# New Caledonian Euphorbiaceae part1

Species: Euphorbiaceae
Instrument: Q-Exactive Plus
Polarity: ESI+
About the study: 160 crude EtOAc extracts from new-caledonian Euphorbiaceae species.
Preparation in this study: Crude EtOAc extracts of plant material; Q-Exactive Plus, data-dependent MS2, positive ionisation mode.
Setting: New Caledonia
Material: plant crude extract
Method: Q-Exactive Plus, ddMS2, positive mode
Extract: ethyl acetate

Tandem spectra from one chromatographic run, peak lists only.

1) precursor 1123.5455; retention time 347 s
Product m/z	INTENSITY
574.2699	89
573.2670	1000
556.2589	41
555.2568	405
527.2625	73
512.2726	31
511.2666	349
419.1296	42
401.1211	99
383.1103	73
358.1351	32
357.1307	408
339.1203	117
317.1388	30
301.1046	65
295.1531	39

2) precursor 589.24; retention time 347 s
Product m/z	INTENSITY
562.4200	37
561.4183	403
560.4136	1000
503.3195	60
474.3428	123
448.3344	128
447.3306	409
390.2394	36
361.2574	60
334.2455	52
109.1019	38
81.0703	38

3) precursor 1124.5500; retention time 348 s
Product m/z	INTENSITY
574.2706	428
573.2670	1000
556.2601	164
555.2567	442
528.2643	36
527.2621	88
512.2701	135
511.2663	354
419.1290	35
401.1211	111
383.1105	89
358.1339	109
357.1307	503
340.1244	31
339.1203	140
317.1380	58
301.1040	76
295.1542	50

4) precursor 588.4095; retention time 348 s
Product m/z	INTENSITY
588.4094	1000
561.4182	20
560.4141	144
503.3234	5
474.3447	23
447.3298	48
361.2594	7
64.0653	42

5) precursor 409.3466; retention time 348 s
Product m/z	INTENSITY
205.1586	557
203.1793	1000
189.1637	292
187.1480	289
177.1637	700
175.1481	354
163.1479	401
149.1324	593
147.1167	275
135.1168	258
133.1012	274
121.1013	523
119.0856	232
109.1014	422
107.0858	512
95.0858	695
93.0702	191
81.0704	273

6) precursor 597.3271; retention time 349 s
Product m/z	INTENSITY
579.3165	955
551.3169	306
333.1324	255
225.0749	436
187.0753	362
179.0701	259
151.0752	335
149.0961	280
111.0442	324
109.1014	390
109.0650	245
95.0858	818
85.1016	409
83.0859	247
81.0704	391
71.0861	677
67.0548	247
57.0706	1000

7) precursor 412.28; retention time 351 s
Product m/z	INTENSITY
393.2607	30
281.1355	171
211.0941	105
197.0782	55
188.0287	36
183.0627	145
170.0506	101
169.0470	1000
157.0428	76
156.0391	939
139.0365	136
128.1433	40
113.0211	356
98.0295	35
97.0264	729
96.0185	509
83.0107	51

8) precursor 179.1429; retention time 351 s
Product m/z	INTENSITY
179.1429	798
161.1323	271
155.9746	229
133.1012	318
119.0857	460
109.1014	180
105.0701	287
97.0652	379
95.0859	859
93.0702	477
91.0546	436
83.0860	193
83.0496	358
81.0704	1000
79.0547	622
69.0704	188
67.0548	812
55.0549	222

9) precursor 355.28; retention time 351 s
Product m/z	INTENSITY
147.1167	168
135.1167	238
133.1011	211
123.1168	271
121.1013	328
119.0859	176
109.1014	540
107.0857	250
97.1015	260
95.0859	932
93.0702	303
83.0860	382
81.0703	1000
79.0548	171
69.0705	390
67.0548	613
57.0706	332
55.0549	244

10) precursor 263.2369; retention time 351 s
Product m/z	INTENSITY
263.2366	251
245.2262	270
241.0746	186
161.1324	176
147.1169	174
133.1012	289
123.1169	263
121.1014	283
119.0856	191
109.1014	559
107.0858	195
95.0859	990
93.0703	240
83.0860	237
81.0704	1000
69.0705	225
67.0548	675
57.0706	219

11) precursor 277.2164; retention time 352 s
Product m/z	INTENSITY
277.2158	313
235.1690	233
149.1325	299
135.1168	518
133.1011	188
121.1012	499
119.0857	206
109.1015	182
107.0857	659
95.0859	418
93.0703	1000
91.0545	186
81.0704	521
79.0547	531
71.0861	195
69.0704	230
67.0548	364
55.0550	201

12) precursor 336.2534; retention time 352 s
Product m/z	INTENSITY
336.2533	279
318.2431	147
294.2426	1000
276.2318	244
194.1175	196
166.1225	131
140.1070	126
135.1169	130
121.1014	130
109.1013	147
107.0857	164
95.0859	301
93.0703	224
83.0860	154
81.0704	303
69.0705	218
67.0549	211
55.0549	131

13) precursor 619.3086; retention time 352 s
Product m/z	INTENSITY
619.3073	334
420.1345	42
419.1308	1000
401.1196	46
375.1400	172
357.1316	149

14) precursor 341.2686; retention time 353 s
Product m/z	INTENSITY
147.1168	215
133.1013	258
123.1169	221
121.1011	192
119.0857	214
109.1014	403
107.0858	207
97.1015	599
95.0859	726
93.0703	212
83.0860	934
81.0703	679
71.0861	245
69.0704	1000
67.0548	322
64.0628	198
57.0706	288
55.0549	466

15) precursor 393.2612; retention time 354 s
Product m/z	INTENSITY
393.2611	1000
311.1165	367
191.0007	31
182.1541	102
98.0968	693
81.0705	26

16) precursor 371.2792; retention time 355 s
Product m/z	INTENSITY
251.2366	195
183.1378	1000
169.1585	396
141.1271	234
123.1169	177
121.1012	310
109.1014	546
107.0857	181
95.0859	889
93.0702	329
83.0860	352
81.0703	779
71.0861	529
69.0704	318
67.0548	567
57.0705	529
57.0342	242
55.0549	183

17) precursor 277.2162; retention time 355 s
Product m/z	INTENSITY
277.2159	277
149.1324	288
147.1167	184
135.1168	414
133.1012	196
121.1012	499
119.0857	204
109.1013	164
107.0858	572
105.0701	199
95.0858	346
93.0702	1000
91.0548	132
81.0704	506
79.0547	431
69.0704	236
67.0548	379
55.0549	177

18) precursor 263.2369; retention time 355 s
Product m/z	INTENSITY
263.2367	244
245.2260	271
161.1320	193
147.1166	199
135.1169	163
133.1013	301
123.1167	257
121.1013	305
119.0858	181
109.1013	605
107.0857	219
95.0858	940
93.0703	286
83.0859	208
81.0703	1000
69.0704	208
67.0548	660
57.0706	219

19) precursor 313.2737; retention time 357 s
Product m/z	INTENSITY
313.2732	117
218.8681	31
123.1171	61
109.1014	161
103.0756	48
97.1016	96
95.0859	327
89.0601	51
85.1016	421
83.0860	193
81.0703	218
71.0861	759
69.0704	145
67.0548	132
64.0645	69
57.0706	1000
57.0342	290
55.0549	81

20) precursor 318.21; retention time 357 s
Product m/z	INTENSITY
318.2104	1000
117.0701	122
108.9102	112
107.1338	107
105.0705	111
98.0784	113
60.0450	155
56.9652	111

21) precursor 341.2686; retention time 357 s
Product m/z	INTENSITY
147.1167	206
133.1012	281
123.1170	168
121.1014	159
119.0857	188
111.1169	175
109.1014	433
107.0858	190
97.1015	603
95.0859	645
93.0701	183
83.0860	775
81.0704	530
71.0861	180
69.0705	1000
67.0548	258
57.0706	262
55.0549	439

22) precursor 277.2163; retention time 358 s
Product m/z	INTENSITY
277.2158	438
151.1118	270
133.1012	365
121.1013	346
119.0856	268
109.1013	316
107.0858	626
105.0702	331
95.0858	507
95.0495	422
93.0702	1000
91.0546	258
81.0703	781
81.0340	572
79.0547	623
69.0704	586
67.0548	734
55.0549	291

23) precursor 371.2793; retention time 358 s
Product m/z	INTENSITY
268.2625	189
153.1272	1000
149.1324	174
135.1170	610
121.1010	381
109.1014	416
107.0859	489
97.1014	198
95.0859	697
93.0702	334
83.0859	494
81.0703	686
79.0547	234
69.0705	837
67.0548	495
57.0705	196
55.0549	246
55.0185	206

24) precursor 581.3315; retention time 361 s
Product m/z	INTENSITY
564.3247	149
563.3210	1000
519.2943	354
271.1320	132
239.0892	164
209.0803	144
207.1013	180
193.0860	152
191.0697	166
187.0753	297
135.0802	152
109.1014	226
95.0858	427
85.1016	333
81.0703	146
71.0861	409
67.0547	143
57.0706	704

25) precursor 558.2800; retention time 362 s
Product m/z	INTENSITY
558.2764	343
403.1360	36
386.1292	410
385.1256	1000
357.1302	45
342.1404	84
341.1357	226

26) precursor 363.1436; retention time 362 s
Product m/z	INTENSITY
253.1220	376
231.1014	387
225.1281	428
213.0908	536
211.1114	409
203.1066	349
193.0856	576
185.0957	562
175.0752	400
163.0750	493
157.1010	413
147.0802	1000
137.0597	604
131.0853	364
121.0650	492
109.0650	517
97.0651	431
95.0494	480

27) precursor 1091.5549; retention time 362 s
Product m/z	INTENSITY
558.2753	118
557.2722	1000
386.1288	30
385.1257	494
341.1357	122

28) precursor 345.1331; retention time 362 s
Product m/z	INTENSITY
281.1162	553
263.1066	542
253.1220	921
239.1057	434
237.1270	448
225.1271	632
213.0910	448
203.0701	553
185.0959	571
185.0595	537
175.0754	910
173.0594	755
159.0804	678
157.1009	452
147.0803	1000
137.0595	499
95.0495	559
69.0340	438

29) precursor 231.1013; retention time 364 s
Product m/z	INTENSITY
231.1016	661
213.0911	393
203.1066	240
189.0906	135
185.0963	836
175.1117	264
173.0603	120
171.0805	274
167.0854	136
161.0963	358
157.1012	604
147.0805	1000
143.0860	192
142.0777	300
133.1011	168
129.0701	160
119.0856	147
105.0704	136

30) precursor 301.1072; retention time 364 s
Product m/z	INTENSITY
301.1068	446
255.1016	854
237.0914	488
227.1066	428
213.0910	321
209.0960	418
199.1118	281
199.0751	292
197.0960	260
177.0548	589
171.0804	296
159.0806	291
149.0599	587
143.0856	437
131.0858	351
121.0651	549
97.0652	619
69.0342	1000

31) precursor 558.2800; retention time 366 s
Product m/z	INTENSITY
558.2756	528
386.1295	380
385.1254	1000
357.1311	32
342.1398	93
341.1353	255
229.8416	32

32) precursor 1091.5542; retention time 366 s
Product m/z	INTENSITY
558.2752	106
557.2722	1000
385.1256	495
341.1357	129

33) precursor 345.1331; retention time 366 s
Product m/z	INTENSITY
345.1323	461
327.1219	428
299.1271	544
281.1174	521
253.1221	1000
239.1067	473
235.1121	453
225.1268	611
213.0907	612
211.1117	438
203.0705	482
187.0754	383
185.0958	630
175.0750	749
161.0594	383
147.0802	598
123.0441	454
95.0496	391

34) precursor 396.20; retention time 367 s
Product m/z	INTENSITY
312.1215	175
311.1173	391
215.0210	39
203.0213	59
189.0055	434
185.0112	113
183.0322	34
182.1541	133
181.0522	48
174.9903	290
171.0315	114
170.9949	143
167.0368	38
157.0157	53
153.0207	43
105.0706	35
99.1002	121
98.0969	1000

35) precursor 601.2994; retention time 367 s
Product m/z	INTENSITY
601.2973	642
419.1322	78
402.1225	41
401.1206	1000
357.1312	190
339.2383	70
321.2263	140
123.0555	39

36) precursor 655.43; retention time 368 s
Product m/z	INTENSITY
339.1628	356
227.0370	167
217.0168	161
213.0219	165
205.0164	226
203.0211	182
201.0209	156
197.0630	179
191.0009	1000
189.0054	575
187.0054	236
183.0473	226
181.0518	149
176.9853	367
174.9899	233
173.0265	177
172.9901	219
169.0318	169

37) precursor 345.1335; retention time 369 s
Product m/z	INTENSITY
253.1223	452
225.1274	365
213.0910	431
211.1117	261
203.0704	457
193.0860	430
185.0961	518
175.0754	1000
159.0805	490
157.1013	328
147.0804	881
131.0857	393
121.0650	545
109.0651	294
97.0652	263
97.0288	494
95.0495	370
69.0341	368

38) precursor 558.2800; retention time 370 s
Product m/z	INTENSITY
558.2753	314
403.1380	31
387.1316	35
386.1288	407
385.1259	1000
341.1360	80

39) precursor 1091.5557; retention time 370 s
Product m/z	INTENSITY
558.2757	106
557.2725	1000
386.1293	43
385.1258	637
341.1361	37

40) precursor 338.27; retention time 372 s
Product m/z	INTENSITY
338.2692	199
320.2578	105
310.2740	238
296.2582	1000
278.2479	239
261.2211	161
189.0054	136
139.1116	188
128.1434	196
121.1014	188
109.1014	140
95.0859	284
93.0703	123
81.0704	346
71.0862	111
69.0705	171
67.0548	199
57.0706	147

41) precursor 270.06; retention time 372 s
Product m/z	INTENSITY
265.0580	237
247.0475	982
199.0268	63
189.0056	190
177.0058	134
174.9901	502
173.0107	379
161.0109	174
158.9951	1000
157.0164	63
155.0003	83
145.0158	100
144.9793	83
143.0002	288
140.9844	61
134.9950	76
131.0002	473
116.9847	931

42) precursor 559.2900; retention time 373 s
Product m/z	INTENSITY
559.2863	820
388.1448	76
387.1408	1000
386.1287	348
385.1262	175
343.1509	170

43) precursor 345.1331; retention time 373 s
Product m/z	INTENSITY
253.1220	458
225.1269	395
213.0910	408
211.1122	328
203.0700	515
193.0859	447
185.0956	561
175.0754	1000
159.0804	427
157.1010	405
147.0804	897
131.0857	384
121.0650	638
109.0652	315
97.0653	402
97.0288	514
95.0495	413
69.0341	345

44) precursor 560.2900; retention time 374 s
Product m/z	INTENSITY
560.2919	550
388.1444	379
387.1414	1000
344.1544	30
343.1520	208

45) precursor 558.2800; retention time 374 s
Product m/z	INTENSITY
558.2762	216
387.1414	1000
386.1298	275
385.1260	633
343.1516	199
341.1361	35

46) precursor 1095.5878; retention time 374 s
Product m/z	INTENSITY
561.2931	40
560.2913	235
559.2880	1000
558.2767	97
557.2733	67
388.1451	60
387.1415	379
386.1289	45
385.1261	73
343.1514	90

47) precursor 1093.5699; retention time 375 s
Product m/z	INTENSITY
560.2910	124
559.2878	1000
558.2747	153
557.2724	740
387.1412	354
386.1284	93
385.1261	436
343.1503	84
341.1357	34

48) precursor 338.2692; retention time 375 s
Product m/z	INTENSITY
338.2692	87
310.2734	57
297.2614	62
296.2581	1000
278.2477	289
261.2205	136
166.1224	54
142.1590	76
140.1069	137
121.1013	66
109.1014	65
95.0858	179
81.0704	156
71.0862	69
69.0705	62
67.0548	110
60.0451	73
57.0705	51

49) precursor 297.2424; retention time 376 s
Product m/z	INTENSITY
251.2373	69
183.1379	1000
169.1586	232
135.1168	78
121.1014	125
109.1014	182
107.0858	69
97.1017	70
95.0859	385
93.0703	95
83.0860	126
81.0704	309
71.0861	237
69.0704	114
67.0548	178
57.0706	217
57.0342	92
55.0549	72

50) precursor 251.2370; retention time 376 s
Product m/z	INTENSITY
251.2370	96
229.0746	127
169.1586	496
135.1168	86
121.1013	165
109.1014	446
97.1015	154
95.0859	1000
93.0702	112
85.0652	80
83.0860	175
81.0704	602
71.0861	331
69.0705	266
67.0549	385
57.0706	323
57.0342	384
55.0549	109

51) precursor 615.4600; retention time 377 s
Product m/z	INTENSITY
355.2333	476
338.2274	114
337.2225	1000
319.2242	496

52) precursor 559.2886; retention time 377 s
Product m/z	INTENSITY
559.2880	750
388.1455	82
387.1418	1000
343.1530	65

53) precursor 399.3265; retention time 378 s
Product m/z	INTENSITY
217.1954	163
203.1796	173
191.1795	634
189.1641	168
177.1277	174
163.1482	169
161.1327	208
149.1326	427
147.1168	304
135.1170	606
133.1013	253
121.1014	495
119.0858	198
109.1015	489
107.0859	426
95.0860	1000
93.0703	206
81.0705	459

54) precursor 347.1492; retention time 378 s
Product m/z	INTENSITY
273.1479	271
255.1385	359
227.1429	332
215.1068	315
213.0917	267
203.0704	493
187.1117	385
185.0961	364
175.0755	1000
173.0961	266
171.0804	325
159.0806	417
157.1013	275
147.0806	527
131.0855	368
123.0806	244
97.0651	525
97.0288	482

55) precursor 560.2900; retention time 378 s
Product m/z	INTENSITY
560.2922	563
388.1452	398
387.1421	1000
343.1526	72

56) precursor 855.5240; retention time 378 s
Product m/z	INTENSITY
560.2922	143
559.2888	929
388.1450	45
387.1420	436
355.2329	48
343.1493	33
337.2235	88
320.2281	113
319.2247	1000

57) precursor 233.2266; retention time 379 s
Product m/z	INTENSITY
233.2264	290
163.1483	79
151.1482	104
149.1325	274
137.1323	76
135.1170	756
123.1170	68
121.1014	1000
109.1015	227
107.0859	356
95.0860	635
93.0703	434
83.0861	133
81.0704	693
79.0548	240
69.0706	129
67.0549	587
55.0550	83

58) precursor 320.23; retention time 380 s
Product m/z	INTENSITY
320.2281	604
189.6341	53
182.3005	58
68.5289	46
67.7529	48
63.9903	52
63.8142	174
63.8111	1000
58.7349	57

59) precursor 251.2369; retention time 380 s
Product m/z	INTENSITY
169.1584	233
153.1273	568
135.1167	259
121.1013	204
109.1013	365
107.0858	222
97.1015	263
95.0859	728
93.0702	285
83.0860	592
81.0704	588
71.0861	203
69.0705	1000
67.0548	372
57.0706	285
57.0342	249
55.0549	274
55.0185	410

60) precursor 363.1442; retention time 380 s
Product m/z	INTENSITY
299.1271	731
271.1328	673
253.1225	670
225.1276	468
221.0809	849
213.0913	677
205.0860	564
193.0861	1000
177.0910	784
175.0757	593
163.0753	673
155.0702	634
153.0550	478
137.0598	823
125.0599	469
109.0652	611
97.0654	951
95.0495	711
